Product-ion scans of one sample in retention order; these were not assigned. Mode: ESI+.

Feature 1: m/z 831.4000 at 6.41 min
771.472	100
772.455	39
773.474	33
647.573	30
770.682	27
648.596	14
649.629	13
646.777	7
613.517	3
756.590	3
787.427	2
500.531	2

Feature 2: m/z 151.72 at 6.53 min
134.079	100
76.089	80
90.989	53
82.944	36
135.020	33
105.035	30
137.030	25
103.861	14
105.982	11
108.968	6
123.137	4
69.090	3

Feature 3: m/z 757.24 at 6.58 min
697.498	100
698.452	34
696.720	21
573.575	21
574.524	9
572.799	4
551.673	4

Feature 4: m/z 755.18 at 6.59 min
695.387	100
696.517	32
571.491	24
572.484	12
549.505	3

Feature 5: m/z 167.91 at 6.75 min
121.074	100
150.070	54
120.100	17
123.066	13
106.877	9
108.960	9
89.914	8
139.118	7
151.181	5
92.015	5
124.120	4
76.020	2

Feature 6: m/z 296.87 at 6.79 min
104.053	100
237.065	83
105.071	14
223.166	9
252.986	9
211.162	8
238.050	7
230.080	7
168.957	7
186.017	7
166.071	6
185.030	5
184.119	4
279.151	4
265.218	4
251.175	3
136.174	2
260.115	2

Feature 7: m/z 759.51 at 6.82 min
699.466	100
698.582	16
700.408	13
575.527	11
574.602	3
553.675	3

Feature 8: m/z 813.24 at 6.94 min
752.610	100
753.527	61
751.992	29
628.562	25
754.482	18
769.424	12
629.515	9
744.394	6
770.426	5
671.556	4
606.475	4
627.519	4
528.405	2

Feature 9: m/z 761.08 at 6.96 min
700.491	100
701.462	38
699.492	27
576.499	8
702.458	7
575.586	6
717.421	5
619.674	4
577.485	3
574.472	2
637.081	2
718.519	2

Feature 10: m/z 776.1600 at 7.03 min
716.528	100
732.502	38
717.527	33
715.766	29
651.527	21
652.619	19
593.667	11
733.642	9
734.810	5
519.272	5
699.636	4
519.992	4
592.373	4
743.431	3
649.896	3
597.672	3
535.325	3
635.549	3

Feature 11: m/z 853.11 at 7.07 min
792.383	100
793.443	40
783.666	18
669.554	10
668.376	6
764.542	4
568.350	3
794.385	2

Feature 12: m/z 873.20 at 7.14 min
813.463	100
814.454	48
812.643	48
798.524	15
804.583	11
689.443	9
811.756	8
805.633	6
785.499	6
690.474	6
799.646	5
688.592	5

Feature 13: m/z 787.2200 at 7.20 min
727.402	100
726.327	72
743.436	64
645.502	28
744.449	17
728.508	14
503.458	9
603.746	7
663.559	7
602.674	6
601.537	6
506.435	6
662.430	5
530.676	5
557.526	5
580.822	5
581.649	4
768.964	4

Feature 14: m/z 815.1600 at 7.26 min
756.485	100
755.433	73
771.489	62
754.521	58
770.514	51
772.565	35
673.510	30
672.607	20
529.328	18
528.406	17
674.530	17
757.557	15
753.783	10
773.680	8
690.262	8
463.328	8
349.329	6
559.631	6

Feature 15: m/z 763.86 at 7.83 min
719.429	100
621.508	29
703.427	18
402.219	10
720.472	9
506.444	7
479.227	5
441.320	5
639.652	4
415.267	3
497.274	3
638.581	2
721.713	2

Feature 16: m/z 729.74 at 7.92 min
669.413	100
670.421	55
671.363	28
545.447	18
546.511	11
547.654	4
523.544	3
524.437	3

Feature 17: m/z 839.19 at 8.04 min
778.519	100
779.513	96
770.443	62
780.578	41
754.454	20
654.585	16
655.593	14
771.501	10
777.603	9
795.643	9
656.590	6
781.686	5
751.647	5
794.408	5
584.427	4
796.528	3
653.489	3
797.643	2

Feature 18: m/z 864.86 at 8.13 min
804.527	100
805.443	97
803.729	16
680.600	14
806.513	13
681.659	11
777.537	7
796.531	5
821.598	5
776.922	3
795.549	3
679.825	3
833.760	2

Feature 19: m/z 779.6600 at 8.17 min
721.360	100
597.575	38
719.415	18
596.781	6
595.501	5
575.669	4
735.334	3

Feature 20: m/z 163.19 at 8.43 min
103.060	100
60.032	92
102.139	35
84.893	7
104.039	5
121.064	2

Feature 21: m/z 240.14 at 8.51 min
195.031	100
153.164	93
196.123	89
207.137	66
167.138	61
181.106	57
177.064	43
166.113	43
209.141	31
222.120	27
168.086	25
208.243	22
176.127	15
84.062	13
110.950	13
151.038	13
125.973	12
112.948	12

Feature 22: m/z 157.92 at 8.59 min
114.065	100
113.138	69
141.131	54
72.072	52
112.058	26
125.035	15
86.065	12
91.006	11
85.053	8
98.886	8
57.949	5
96.982	4
97.863	4

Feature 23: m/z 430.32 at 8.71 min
371.452	100
165.179	100
301.131	86
397.399	71
315.362	69
288.137	64
399.351	62
385.158	59
387.429	57
145.002	54
370.324	54
362.062	53
355.094	48
287.043	47
302.201	43
345.753	43
344.867	35
317.937	33

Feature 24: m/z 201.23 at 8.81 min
140.969	100
129.144	31
141.933	16
143.016	5
72.082	3
156.111	3

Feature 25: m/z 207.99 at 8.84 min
122.911	100
190.065	57
148.008	55
137.018	45
146.923	42
140.156	39
191.026	17
149.936	12
149.020	12
87.019	9
163.103	7
71.945	6
104.034	6
150.902	5
124.969	5
166.056	5
119.121	4
145.169	2

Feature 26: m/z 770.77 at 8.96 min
711.437	100
710.735	40
712.428	33
727.536	6
587.534	2

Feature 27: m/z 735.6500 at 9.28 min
677.399	100
676.278	98
479.401	59
454.235	48
675.424	46
693.933	35
480.782	35
611.581	30
496.387	28
638.385	22
678.120	20
691.323	18
497.815	16
703.541	15
608.054	15
598.644	13
660.480	12
718.916	12

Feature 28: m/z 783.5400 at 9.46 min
723.445	100
724.437	33
599.552	26
600.566	11
577.637	3
725.467	2

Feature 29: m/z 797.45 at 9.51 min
739.421	100
737.443	87
738.405	32
613.324	7
615.314	5
728.608	4
614.428	2

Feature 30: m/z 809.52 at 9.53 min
749.459	100
750.482	37
625.563	26
751.538	15
626.529	11
627.732	6

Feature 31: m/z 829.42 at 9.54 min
768.470	100
769.480	100
770.436	32
645.545	20
646.605	10
644.435	5
785.455	5
544.326	4
786.551	2
754.664	2

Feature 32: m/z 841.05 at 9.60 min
772.470	100
782.513	48
756.533	30
781.495	27
783.652	22
773.481	18
771.757	18
780.498	12
755.306	5
757.577	5
797.569	3
657.474	3

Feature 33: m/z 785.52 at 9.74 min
725.512	100
726.507	31
601.552	17
724.841	14
602.546	6
727.622	4
741.508	3
743.477	3
579.665	3
600.501	2

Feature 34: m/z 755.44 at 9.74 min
695.423	100
697.577	65
696.562	39
573.574	25
571.516	24
572.534	10
549.567	3
551.658	3
500.578	2

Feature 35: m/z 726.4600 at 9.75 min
666.513	100
667.537	50
668.579	25
542.495	9
543.544	4

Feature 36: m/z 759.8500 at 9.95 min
699.527	100
698.671	19
700.449	17
575.547	12
574.698	4

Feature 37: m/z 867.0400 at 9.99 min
806.555	100
584.310	64
798.622	58
779.612	46
807.542	40
805.631	31
782.672	24
808.644	22
797.448	16
778.520	15
538.435	13
682.474	11
780.781	10
823.656	10
582.290	10
781.835	9
825.632	9
799.790	9

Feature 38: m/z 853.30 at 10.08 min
792.452	100
568.307	23
783.545	18
793.480	16
809.474	13
764.550	11
524.325	8
569.284	7
668.417	7
570.318	4
808.480	4
523.603	3
669.617	3
522.219	3
567.691	2
765.588	2
794.494	2

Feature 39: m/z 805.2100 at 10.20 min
745.494	100
621.520	29
744.711	25
761.454	9
522.284	9
760.376	5
746.548	4
620.743	3

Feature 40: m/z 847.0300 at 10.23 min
787.455	100
786.518	33
772.507	17
788.485	10
785.711	9
663.387	8
802.404	7
803.418	6
562.418	5
561.262	5
560.415	4
771.625	4
758.385	4
662.590	3
778.616	3
759.479	3

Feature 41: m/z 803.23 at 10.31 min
742.450	100
743.439	44
759.586	30
758.800	24
741.637	16
520.252	7
546.327	7
619.629	6
618.397	5
744.573	5
522.513	4
478.533	3
661.425	3
757.732	2
498.260	2

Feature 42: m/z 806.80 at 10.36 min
747.498	100
748.481	94
623.698	40
746.498	31
624.676	27
764.396	25
763.435	23
622.822	16
522.330	16
524.341	9
523.318	7
745.690	6
720.648	5
666.392	5
665.454	5
621.843	4
719.710	4
525.271	3

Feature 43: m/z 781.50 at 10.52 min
723.477	100
721.465	45
599.556	43
722.695	28
597.570	13
598.760	11
577.702	6

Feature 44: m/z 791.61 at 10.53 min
747.411	100
649.583	46
748.479	43
731.538	30
650.698	16
732.598	11
749.471	9
667.484	6
506.318	5
508.367	5
463.304	5
441.366	4
507.454	4
668.720	3
666.466	2
534.387	2

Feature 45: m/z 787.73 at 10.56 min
727.527	100
728.573	50
506.272	46
743.486	37
745.501	29
663.519	26
441.382	25
662.680	21
504.459	20
726.541	16
744.584	16
729.582	15
603.656	11
645.558	10
507.414	9
646.626	9
502.669	9
482.349	8

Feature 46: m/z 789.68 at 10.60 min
745.460	100
506.353	88
747.552	61
441.427	38
649.551	35
647.705	22
504.222	19
731.593	17
508.539	17
439.430	16
729.543	14
463.348	14
507.418	11
746.393	11
505.316	9
666.446	8
665.527	8
442.506	7

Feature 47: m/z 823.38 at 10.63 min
763.452	100
779.575	29
754.563	21
538.321	17
764.416	14
762.762	12
540.198	11
639.291	9
735.552	7
568.278	4
781.657	3
780.622	2
765.196	2

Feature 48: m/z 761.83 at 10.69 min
719.482	100
701.493	44
506.351	38
621.823	24
717.493	15
480.450	14
621.221	13
700.714	12
441.265	11
702.608	10
703.479	8
637.779	8
415.335	7
478.252	7
577.700	6
327.378	5
505.390	5
716.737	5

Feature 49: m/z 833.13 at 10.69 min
774.485	100
773.507	54
772.723	34
650.587	32
649.645	14
788.486	9
791.617	6
648.876	6
546.371	5
552.393	4
757.669	4
547.380	4
481.358	3
791.014	3
487.327	3
545.407	2
527.330	2
544.433	2

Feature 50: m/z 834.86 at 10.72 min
774.580	100
775.555	97
776.571	58
651.595	25
650.583	25
747.580	14
652.603	14
773.695	12
791.463	9
748.554	7
552.318	5
792.529	4
649.493	3
757.528	3
506.299	2
487.415	2
758.589	2

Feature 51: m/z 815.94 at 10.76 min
756.497	100
755.526	60
757.493	57
771.438	19
773.446	15
673.538	10
772.488	9
631.483	8
754.670	8
758.610	8
741.496	5
633.631	5
632.307	4
560.350	4
675.609	3
530.307	3
764.489	3
742.480	3

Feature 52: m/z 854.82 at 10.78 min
795.444	100
794.492	70
796.442	55
785.611	25
671.576	22
780.492	14
572.391	12
672.642	10
811.419	10
570.390	9
670.522	9
767.565	8
781.649	7
786.582	7
569.279	7
797.540	7
766.496	5
770.498	5

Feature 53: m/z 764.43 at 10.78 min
720.424	100
721.542	63
507.323	59
508.321	45
622.533	36
506.217	32
509.301	22
639.493	21
442.340	21
480.299	20
641.430	20
441.292	19
479.348	17
481.311	15
459.174	15
485.444	14
416.379	14
705.805	12

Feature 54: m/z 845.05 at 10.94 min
785.487	100
786.506	49
560.292	35
784.660	24
783.539	18
801.475	14
540.416	14
561.279	11
770.624	10
757.369	9
769.841	8
802.518	7
562.223	7
758.478	5
661.355	5
768.460	4
662.415	4
800.484	4

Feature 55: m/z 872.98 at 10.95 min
813.512	100
812.813	54
785.538	53
798.535	43
814.430	42
804.566	29
786.651	28
811.855	20
797.811	13
588.343	11
689.417	8
784.525	7
799.575	6
756.571	6
688.609	5
796.631	5
803.672	5
690.451	4

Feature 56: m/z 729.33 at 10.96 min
669.508	100
670.401	73
545.485	17
546.566	17
671.374	12
524.507	5
523.489	3
668.474	3
547.578	3

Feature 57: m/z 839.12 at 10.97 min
778.553	100
779.583	41
780.543	20
795.541	16
654.646	10
794.570	8
554.401	7
769.584	6
796.555	6
751.556	6
553.367	6
655.687	6
556.348	5
770.552	4
552.337	4
489.410	3
725.568	3
508.358	3

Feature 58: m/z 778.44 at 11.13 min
719.419	100
522.318	87
735.509	64
595.562	44
496.221	40
718.493	29
734.581	29
653.745	23
736.557	14
654.765	11
594.812	9
521.479	7
494.451	7
457.256	7
497.244	7
717.464	7
441.398	6
523.387	6

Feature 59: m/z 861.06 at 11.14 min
802.456	100
801.488	74
800.571	25
678.690	22
774.474	20
677.665	15
773.426	14
775.577	10
785.541	9
783.470	8
784.540	7
803.589	6
819.627	5
793.740	5
676.690	5
816.672	5
578.313	4
818.505	4

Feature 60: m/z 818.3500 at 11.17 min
759.563	100
775.498	93
758.802	91
757.571	38
677.572	30
774.421	23
776.665	20
635.514	17
373.356	8
744.593	8
562.296	7
536.357	7
676.405	6
561.396	5
760.443	5
634.697	5
731.592	5
743.560	4

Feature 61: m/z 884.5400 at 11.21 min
826.521	100
825.491	91
810.598	74
797.561	69
824.476	46
809.600	27
808.629	25
701.665	24
772.476	19
798.567	19
756.531	18
796.642	17
823.495	14
799.582	13
816.613	11
722.694	10
600.396	9
827.614	8

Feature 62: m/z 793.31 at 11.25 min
749.545	100
733.460	39
651.621	22
750.611	22
509.378	17
751.530	15
748.777	11
538.293	10
373.347	10
510.406	9
465.392	8
732.759	6
668.347	6
536.230	6
512.277	4
705.341	4
507.548	4
647.642	4

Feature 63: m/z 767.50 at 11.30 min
707.435	100
723.475	68
725.612	41
642.475	24
485.353	18
643.478	15
510.415	11
625.371	10
708.525	10
441.244	8
724.352	8
465.508	7
512.525	7
605.854	7
709.385	6
511.482	5
538.643	5
464.656	4

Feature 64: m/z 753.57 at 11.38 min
694.534	100
695.467	70
693.495	68
571.600	35
628.598	21
569.540	17
570.721	16
709.496	10
496.332	8
441.348	3
629.483	2
710.474	2
549.466	2

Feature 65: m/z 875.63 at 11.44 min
815.539	100
817.438	67
816.462	49
806.537	30
800.517	22
798.563	22
808.664	18
693.547	13
807.633	13
814.844	12
787.621	11
691.315	10
799.601	8
801.470	7
818.594	5
756.462	5
692.407	4
789.611	3

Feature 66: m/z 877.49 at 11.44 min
817.520	100
816.732	53
808.619	29
818.476	24
693.515	15
815.917	11
789.568	9
788.857	6
756.714	5
790.482	4
807.604	4
800.582	4
802.503	4
694.485	4
692.456	3
728.541	3
799.639	2
791.492	2

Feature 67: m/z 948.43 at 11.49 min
303.074	100
872.512	33
878.393	29
799.486	28
783.584	24
800.524	22
810.463	19
784.617	19
888.517	18
880.485	15
812.551	15
820.606	14
873.529	14
879.548	14
828.601	13
861.526	12
874.568	12
834.636	11

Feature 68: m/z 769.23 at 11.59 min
709.496	100
725.519	88
710.506	18
349.337	16
485.346	15
726.633	14
645.623	14
644.702	12
465.383	9
512.415	7
585.609	7
563.543	7
421.384	5
623.549	5
463.256	4
399.445	3
486.141	3
643.419	2

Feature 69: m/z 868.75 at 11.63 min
810.577	100
809.502	93
799.537	52
808.559	42
756.522	41
584.248	28
781.503	20
783.526	17
800.567	15
825.462	14
780.519	11
540.292	10
585.367	10
807.493	7
798.788	7
826.609	7
685.476	6
755.519	6

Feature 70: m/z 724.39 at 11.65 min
599.524	100
600.535	26
577.565	12
664.484	9
601.626	5
578.601	3
681.644	3
705.568	2

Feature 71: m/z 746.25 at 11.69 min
621.489	100
686.445	52
463.318	49
622.551	32
685.803	24
687.378	21
703.744	16
469.341	8
704.398	8
465.304	8
605.412	5
702.742	5
552.260	4
673.057	4
327.400	4
508.327	3
479.220	3
660.438	3

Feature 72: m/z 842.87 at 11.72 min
783.547	100
782.693	45
781.731	12
773.518	11
560.261	8
799.524	8
784.562	8
798.692	7
557.423	5
556.497	5
538.321	5
757.459	4
558.420	4
756.430	3
724.636	3
586.325	3
585.270	2
791.489	2

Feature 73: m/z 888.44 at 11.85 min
827.483	100
828.528	45
829.477	44
801.572	39
703.537	17
813.662	11
830.449	10
704.626	9
800.563	9
811.629	7
819.614	5
810.806	4
705.757	3
799.485	3
802.540	3
725.696	2
740.441	2
812.590	2

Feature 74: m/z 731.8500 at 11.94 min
671.448	100
673.594	36
607.640	22
633.487	21
437.226	17
475.418	17
634.627	16
463.317	16
606.805	16
453.189	15
715.415	13
632.670	13
672.762	12
443.478	10
689.417	9
476.419	9
479.402	9
588.659	9

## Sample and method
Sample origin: Mus musculus
Instrument: LTQ FT
Sample: time: embryonic day 12.5; material: trunk tissue section
Project: mouse embryo tissue section nanoDESI data dependent collection
